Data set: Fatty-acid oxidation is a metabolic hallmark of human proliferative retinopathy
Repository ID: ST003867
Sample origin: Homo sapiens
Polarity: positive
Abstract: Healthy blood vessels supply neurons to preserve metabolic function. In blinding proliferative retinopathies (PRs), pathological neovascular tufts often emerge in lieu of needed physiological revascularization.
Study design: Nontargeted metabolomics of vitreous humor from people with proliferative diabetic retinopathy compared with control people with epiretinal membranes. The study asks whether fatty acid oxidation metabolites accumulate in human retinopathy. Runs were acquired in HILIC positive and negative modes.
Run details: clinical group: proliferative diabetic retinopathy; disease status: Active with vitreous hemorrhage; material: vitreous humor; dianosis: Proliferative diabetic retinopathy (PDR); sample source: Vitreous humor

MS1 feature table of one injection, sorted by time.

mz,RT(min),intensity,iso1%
129.055,5.49,1.2e5,-
479.152,5.49,9.3e4,-
153.078,5.50,7.0e5,-
217.107,5.50,6.6e5,-
138.055,5.50,5.4e5,-
145.097,5.50,1.2e5,-
183.113,5.51,9.7e5,8
184.985,5.51,3.5e5,-
124.076,5.51,1.3e5,-
372.140,5.52,5.7e5,-
257.113,5.52,1.8e5,-
384.115,5.52,1.5e5,-
295.102,5.52,1.3e5,-
423.025,5.53,2.0e5,-
709.117,5.53,1.6e5,-
174.052,5.53,1.3e5,-
305.087,5.53,1.3e5,-
388.135,5.54,8.6e5,-
110.060,5.54,7.3e5,7
327.069,5.54,2.7e5,-
173.128,5.54,2.6e5,-
154.075,5.54,2.1e5,-
655.198,5.54,1.9e5,28
154.077,5.54,1.8e5,-
351.083,5.54,1.7e5,-
153.067,5.54,1.6e5,-
275.124,5.54,1.2e5,-
87.520,5.54,1.1e5,-
77.039,5.54,1.1e5,-
700.165,5.54,9.8e4,-
527.403,5.55,1.7e5,55
376.267,5.55,1.6e5,-
154.990,5.55,9.7e5,-
382.022,5.55,7.2e5,11
423.048,5.55,7.0e5,12
89.507,5.55,6.7e5,-
180.990,5.55,6.6e5,-
287.889,5.55,6.4e5,-
97.969,5.55,5.9e5,-
139.988,5.55,5.7e5,-
174.953,5.55,5.2e5,-
110.522,5.55,5.1e5,-
139.963,5.55,5.1e5,-
111.020,5.55,4.9e5,-
131.930,5.55,4.4e5,-
186.981,5.55,4.4e5,-
328.915,5.55,4.1e5,-
181.988,5.55,3.9e5,-
140.962,5.55,3.2e5,-
183.986,5.55,2.9e5,-
109.022,5.55,2.8e5,-
142.962,5.55,2.7e5,-
140.996,5.55,2.3e5,-
143.959,5.55,2.2e5,-
97.514,5.55,2.1e5,-
213.959,5.55,1.9e5,-
214.084,5.55,1.9e5,-
224.011,5.55,1.8e5,-
213.983,5.55,1.8e5,-
141.983,5.55,1.5e5,-
142.991,5.55,1.4e5,-
133.927,5.55,1.1e5,-
174.957,5.55,1.0e5,-
323.121,5.57,5.0e5,12
152.074,5.57,3.7e5,-
350.096,5.57,3.0e5,-
699.162,5.57,2.9e5,-
401.192,5.57,2.0e5,22
350.093,5.57,1.8e5,-
330.139,5.57,1.7e5,-
330.107,5.57,1.7e5,-
389.138,5.57,1.4e5,-
353.092,5.57,1.2e5,-
77.039,5.57,1.1e5,-
152.075,5.57,1.1e5,-
152.284,5.57,1.1e5,-
301.139,5.58,2.1e5,18
393.240,5.58,1.9e5,27
173.081,5.58,1.0e5,-
163.042,5.59,1.5e5,-
427.207,5.59,9.7e4,38
159.030,5.60,3.3e5,-
181.053,5.60,2.8e5,-
158.096,5.60,2.2e5,-
445.120,5.60,1.1e5,31
731.099,5.60,1.0e5,34
374.158,5.61,1.8e5,-
513.387,5.61,1.6e5,28
136.062,5.61,1.4e5,-
350.073,5.61,1.3e5,-
420.066,5.61,1.1e5,-
263.110,5.61,1.0e5,-
326.378,5.62,2.2e5,26
203.035,5.62,1.2e5,-
721.143,5.63,1.6e5,37
348.326,5.65,1.2e5,-
344.228,5.66,1.0e6,15
367.238,5.67,5.7e5,24
327.201,5.67,4.9e5,14
360.362,5.67,2.2e5,33
372.066,5.68,4.8e5,-
236.201,5.68,3.4e5,15
337.248,5.68,1.1e5,-
298.347,5.68,3.9e5,24
214.084,5.68,1.9e5,-
184.985,5.70,2.4e5,-
549.416,5.70,1.4e5,66
131.930,5.70,1.3e5,-
164.074,5.71,2.9e5,-
173.081,5.71,1.1e5,-
332.331,5.72,1.1e6,24
585.271,5.72,7.8e5,34
100.076,5.72,6.8e5,-
185.128,5.72,6.7e5,-
277.089,5.72,6.6e5,12
141.000,5.73,1.5e6,-
414.430,5.73,9.8e4,-
214.095,5.74,1.7e5,-
473.173,5.75,1.1e6,25
214.084,5.75,1.9e5,-
167.074,5.75,1.2e5,-
453.167,5.75,6.7e5,22
244.079,5.75,5.9e5,-
435.157,5.75,3.5e5,28
140.038,5.75,2.8e5,-
312.326,5.75,1.8e5,17
355.190,5.75,1.0e5,-
263.074,5.76,3.9e5,12
535.400,5.76,1.1e5,-
304.300,5.77,6.5e5,23
126.091,5.78,1.4e6,6
110.020,5.78,7.8e5,-
125.107,5.78,7.7e5,6
98.512,5.78,6.2e5,-
97.969,5.78,1.7e5,-
186.125,5.78,1.3e5,-
140.996,5.78,1.2e5,-
207.110,5.78,1.0e5,-
159.969,5.79,3.9e5,-
143.118,5.79,3.6e5,-
180.990,5.79,2.5e5,-
139.988,5.79,2.0e5,-
258.108,5.79,1.8e5,-
139.963,5.79,1.7e5,-
174.953,5.79,1.6e5,-
320.204,5.79,1.4e5,21
375.285,5.79,1.2e5,-
112.050,5.80,7.6e5,5
217.107,5.80,7.0e5,-
138.995,5.80,6.8e5,-
172.956,5.80,4.8e5,-
113.964,5.80,4.8e5,-
154.990,5.80,3.1e5,-
131.930,5.80,1.9e5,-
175.071,5.80,1.7e5,-
181.988,5.80,1.6e5,-
284.295,5.81,6.4e5,18
390.121,5.81,1.1e5,-
280.090,5.82,1.9e5,-
368.425,5.82,1.5e6,24
182.081,5.82,1.2e6,8
246.095,5.82,9.3e5,8
262.038,5.82,6.7e5,12
380.095,5.82,4.9e5,19
296.169,5.82,2.1e5,14
375.140,5.82,1.7e5,-
306.002,5.82,1.1e5,-
306.243,5.82,9.8e4,-
403.171,5.83,5.2e5,15
224.113,5.83,2.2e5,-
286.310,5.83,9.8e4,-
188.054,5.84,1.3e5,-
269.021,5.84,9.6e4,-
571.429,5.85,1.5e5,83
98.512,5.86,1.6e6,-
184.985,5.86,5.2e5,-
270.315,5.86,2.5e5,21
140.082,5.86,1.9e5,-
182.048,5.86,1.7e5,-
358.368,5.86,1.5e5,-
109.022,5.86,1.4e5,-
99.512,5.86,1.3e5,-
97.514,5.86,9.6e4,-
172.956,5.87,1.5e6,-
340.394,5.87,3.5e5,22
174.957,5.87,1.6e5,-
259.202,5.87,1.1e5,-
364.121,5.88,4.4e5,-
202.216,5.88,2.6e5,-
245.074,5.88,2.5e5,-
162.076,5.88,1.6e5,-
203.052,5.88,1.3e5,-
139.988,5.89,4.9e5,-
174.953,5.89,4.2e5,-
131.930,5.89,4.2e5,-
143.959,5.89,3.0e5,-
140.962,5.89,2.5e5,-
213.983,5.89,2.0e5,-
527.849,5.89,2.0e5,-
141.983,5.89,1.8e5,-
